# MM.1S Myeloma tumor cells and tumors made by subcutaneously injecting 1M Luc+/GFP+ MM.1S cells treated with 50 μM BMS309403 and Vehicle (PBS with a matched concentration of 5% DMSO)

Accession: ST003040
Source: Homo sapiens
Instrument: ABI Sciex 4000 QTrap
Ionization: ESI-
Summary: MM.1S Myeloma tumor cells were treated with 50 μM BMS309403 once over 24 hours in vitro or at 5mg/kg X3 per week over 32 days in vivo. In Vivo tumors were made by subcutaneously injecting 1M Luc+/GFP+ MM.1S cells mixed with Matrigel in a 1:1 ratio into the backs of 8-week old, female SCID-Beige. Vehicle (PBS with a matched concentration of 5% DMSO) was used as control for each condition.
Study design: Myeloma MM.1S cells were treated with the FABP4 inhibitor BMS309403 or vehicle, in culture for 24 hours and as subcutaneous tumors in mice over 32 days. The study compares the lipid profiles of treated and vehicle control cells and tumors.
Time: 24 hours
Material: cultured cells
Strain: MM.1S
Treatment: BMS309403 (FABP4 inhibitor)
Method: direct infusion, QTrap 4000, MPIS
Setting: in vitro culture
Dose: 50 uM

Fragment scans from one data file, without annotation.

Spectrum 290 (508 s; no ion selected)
416.600(30) 637.800(90) 722.600(30) 723.000(30) 748.733(40) 750.725(50) 751.600(30) 752.000(40) 765.000(40) 766.400(70) 766.682(100) 767.000(30) 767.800(30) 826.720(30) 841.000(30) 853.200(30) 867.200(40) 868.689(50)

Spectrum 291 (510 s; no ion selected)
413.200(33) 414.400(67) 519.000(67) 520.000(33) 529.200(33) 551.400(33) 568.000(67) 596.400(67) 624.800(100) 682.800(33) 706.600(33) 708.700(33) 711.600(67) 712.400(33) 736.800(33) 748.800(33) 752.400(100) 802.400(67)

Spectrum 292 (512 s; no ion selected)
467.200(50) 512.800(25) 519.400(25) 520.200(75) 521.000(25) 535.600(50) 564.600(25) 569.600(50) 580.400(50) 581.600(25) 646.600(50) 652.600(25) 686.800(25) 692.800(100) 750.800(25) 778.600(25) 792.800(25) 802.200(25)

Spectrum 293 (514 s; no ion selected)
728.743(56) 780.400(44) 780.600(33) 782.600(67) 804.333(67) 804.662(100) 805.000(56) 805.320(33) 805.600(44) 806.000(78) 806.600(56) 807.000(33) 807.200(33) 830.725(56) 831.000(56) 831.400(33) 832.800(44) 833.000(44)

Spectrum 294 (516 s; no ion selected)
628.200(15) 702.200(15) 703.000(15) 723.000(15) 723.600(15) 726.667(15) 728.600(38) 764.800(23) 782.800(23) 804.682(100) 805.000(69) 805.675(38) 806.000(23) 806.800(31) 807.000(23) 830.675(38) 831.200(31) 856.800(23)

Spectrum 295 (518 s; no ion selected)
701.800(43) 730.600(86) 731.400(43) 732.700(43) 735.320(43) 740.800(43) 761.280(43) 764.400(43) 776.600(57) 778.600(86) 806.717(100) 807.000(57) 808.600(71) 809.000(57) 832.700(57) 833.000(71) 833.267(57) 834.000(86)

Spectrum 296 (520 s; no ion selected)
556.600(33) 660.800(33) 696.000(33) 711.200(33) 720.800(33) 721.000(33) 722.800(33) 739.000(33) 740.400(67) 740.800(100) 741.600(33) 760.600(33) 767.400(67) 783.200(67) 786.600(67) 814.400(33) 815.200(33) 826.400(67)

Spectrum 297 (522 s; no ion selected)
698.800(29) 699.800(29) 740.400(47) 740.600(47) 742.677(47) 743.000(71) 792.720(53) 793.000(41) 816.400(53) 816.721(100) 817.727(41) 818.667(35) 819.600(47) 821.000(47) 842.690(100) 843.000(65) 843.800(41) 844.717(41)

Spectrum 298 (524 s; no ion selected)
744.400(22) 744.715(29) 794.704(31) 795.000(26) 818.400(32) 818.712(97) 819.000(100) 819.275(30) 819.696(32) 820.000(29) 820.702(28) 821.000(23) 844.400(27) 844.703(52) 845.000(55) 845.200(24) 846.732(22) 847.000(22)

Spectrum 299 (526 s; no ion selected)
744.737(89) 745.000(68) 745.661(43) 749.714(43) 766.400(76) 766.700(100) 767.000(92) 767.200(57) 768.000(41) 788.721(46) 790.688(78) 791.000(57) 792.697(46) 820.716(59) 821.000(70) 846.705(62) 847.000(43) 847.200(41)

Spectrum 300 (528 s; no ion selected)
744.677(83) 745.000(49) 749.676(51) 766.400(43) 766.699(100) 767.000(77) 788.720(43) 789.000(54) 790.400(63) 790.703(57) 791.000(60) 792.710(46) 794.658(49) 820.707(66) 821.000(54) 846.702(63) 847.000(51) 869.000(37)

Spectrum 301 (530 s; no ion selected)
585.000(29) 694.400(29) 720.800(29) 746.667(29) 749.000(57) 752.200(29) 766.400(29) 767.200(29) 768.667(29) 769.000(43) 771.000(29) 774.800(57) 776.714(57) 777.800(43) 790.800(57) 791.000(43) 792.800(100) 794.600(57)
